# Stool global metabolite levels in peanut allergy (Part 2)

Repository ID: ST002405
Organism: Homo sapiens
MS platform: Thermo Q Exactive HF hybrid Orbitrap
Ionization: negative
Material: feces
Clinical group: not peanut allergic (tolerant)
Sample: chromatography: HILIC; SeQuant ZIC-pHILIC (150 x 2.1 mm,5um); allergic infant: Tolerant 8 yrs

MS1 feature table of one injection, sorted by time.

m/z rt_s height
283.0822 339 3.5e4
209.0450 339 3.5e4
115.0391 340 1.0e5
203.0823 340 8.8e4
185.0566 340 7.7e4
170.0946 340 4.3e4
182.0815 340 3.9e4
124.0397 340 3.8e4
127.0391 340 3.6e4
183.0295 340 3.6e4
185.0451 342 8.2e4
172.0611 342 8.1e4
174.0765 342 6.7e4
135.0732 342 6.5e4
171.1385 342 5.6e4
298.1330 342 4.9e4
237.1240 342 3.6e4
264.0511 342 3.6e4
214.0717 343 1.6e5
90.9704 343 6.7e4
129.0551 343 6.2e4
171.0297 343 6.0e4
251.1465 343 6.0e4
157.0501 343 5.6e4
233.0670 343 5.1e4
91.0544 343 4.8e4
158.0455 343 4.4e4
123.9012 343 4.1e4
385.1439 343 3.6e4
201.0401 344 2.3e5
149.0602 344 9.2e4
192.0676 344 7.5e4
285.0550 344 7.0e4
145.0792 344 6.9e4
151.0828 344 6.6e4
116.0710 344 6.6e4
151.7547 344 5.1e4
161.0814 344 4.7e4
141.0551 344 4.4e4
159.0657 344 3.8e4
174.4300 344 3.6e4
189.0399 344 3.5e4
130.0867 346 8.1e4
167.0456 346 7.8e4
176.0921 346 4.9e4
143.0889 346 4.1e4
125.0349 346 4.0e4
93.0336 347 1.4e5
121.0287 347 9.1e4
135.0445 347 7.9e4
113.0597 347 7.6e4
503.3015 347 7.1e4
154.0500 347 4.3e4
147.0658 348 1.1e5
273.0988 348 4.0e4
123.9014 348 4.0e4
195.0519 348 3.8e4
115.0393 351 2.0e5
171.1024 351 9.9e4
146.4231 351 9.1e4
111.0399 351 6.4e4
161.0815 351 3.6e4
144.0662 353 5.8e4
169.0988 354 1.0e5
176.0928 354 5.1e4
187.0608 355 2.5e5
144.9748 355 1.8e5
232.0282 355 1.4e5
188.0349 355 1.2e5
168.0662 355 1.1e5
121.0288 355 7.0e4
145.0793 355 6.4e4
219.6327 355 4.9e4
135.0732 355 4.2e4
85.0284 355 4.1e4
95.9791 355 4.0e4
237.0609 355 3.7e4
113.0599 356 2.1e5
160.4266 356 2.0e5
113.0235 356 9.2e4
188.0927 356 8.2e4
168.4267 356 8.1e4
200.0924 356 6.5e4
192.0686 356 4.4e4
142.0809 356 4.0e4
119.0166 356 3.6e4
145.7512 359 1.5e5
103.0392 359 1.3e5
157.0138 360 1.1e5
114.5695 360 3.9e4
305.0933 362 1.2e5
157.1229 362 1.2e5
87.0077 362 1.2e5
104.0165 362 8.0e4
214.0175 362 6.8e4
116.0710 362 6.2e4
153.0381 362 5.6e4
154.0505 362 5.0e4
114.0553 362 4.1e4
129.0551 362 4.0e4
144.0450 362 3.9e4
132.0661 362 3.5e4
73.0399 363 1.0e5
226.0717 363 9.9e4
170.0935 363 9.1e4
210.0885 363 6.1e4
87.0592 363 5.8e4
179.0377 363 4.1e4
174.4305 363 3.6e4
254.0667 364 1.2e5
160.0612 364 8.2e4
151.7547 364 5.5e4
142.0814 364 4.3e4
217.1190 365 1.5e5
104.0167 365 6.6e4
143.0889 365 4.7e4
197.0457 365 4.4e4
151.0067 365 4.0e4
266.0894 367 2.1e5
206.9964 367 1.4e5
149.0602 367 1.1e5
156.0661 367 8.9e4
130.0868 367 8.9e4
145.0794 367 8.7e4
121.0287 367 8.4e4
271.0936 367 5.6e4
206.0490 367 5.1e4
96.9689 367 4.7e4
242.1031 367 4.2e4
143.0345 367 3.8e4
216.0878 367 3.7e4
160.7614 368 7.3e4
200.0642 368 6.7e4
170.0930 368 6.5e4
125.0350 368 6.1e4
114.9355 368 5.1e4
165.0553 368 5.1e4
315.0873 368 4.7e4
103.0392 368 4.0e4
145.7513 369 1.4e5
424.1911 369 5.2e4
193.0171 369 4.1e4
224.0924 369 3.8e4
227.0500 369 3.6e4
145.0795 371 8.7e4
255.0981 371 6.8e4
73.0213 371 6.7e4
73.0057 371 6.4e4
243.0508 371 5.5e4
281.1393 371 5.1e4
235.1698 371 4.1e4
128.0344 371 3.9e4
315.0655 371 3.7e4
110.9750 371 3.6e4
155.0012 372 1.1e5
312.1927 372 8.3e4
189.0399 372 8.0e4
90.9702 372 7.7e4
219.0505 372 7.4e4
142.0615 372 7.0e4
159.0295 372 6.9e4
220.1185 372 6.7e4
244.1297 372 6.3e4
157.0501 372 5.4e4
155.0709 372 4.7e4
281.0986 372 4.6e4
145.0137 372 4.3e4
240.6382 372 4.1e4
178.0503 372 3.8e4
371.2659 372 3.7e4
318.1668 372 3.6e4
246.0980 372 3.6e4
175.0243 373 2.0e5
217.0713 373 1.8e5
168.4269 373 1.2e5
159.7547 373 1.0e5
88.0474 373 1.0e5
183.0405 373 7.6e4
149.0603 373 7.4e4
253.0713 373 6.7e4
96.9687 373 5.4e4
178.0868 373 5.1e4
176.0710 373 4.2e4
117.0183 373 4.2e4
76.9688 373 4.1e4
158.0453 373 3.9e4
278.1032 373 3.6e4
142.0501 375 1.8e5
101.0233 375 5.7e4
221.0928 375 5.4e4
323.0672 375 5.3e4
154.0864 375 5.1e4
127.0390 375 5.0e4
116.0166 375 3.9e4
202.0715 376 8.2e4
383.5602 376 6.8e4
183.0768 376 5.9e4
178.0431 376 4.7e4
160.0623 376 4.0e4
178.0257 376 3.8e4
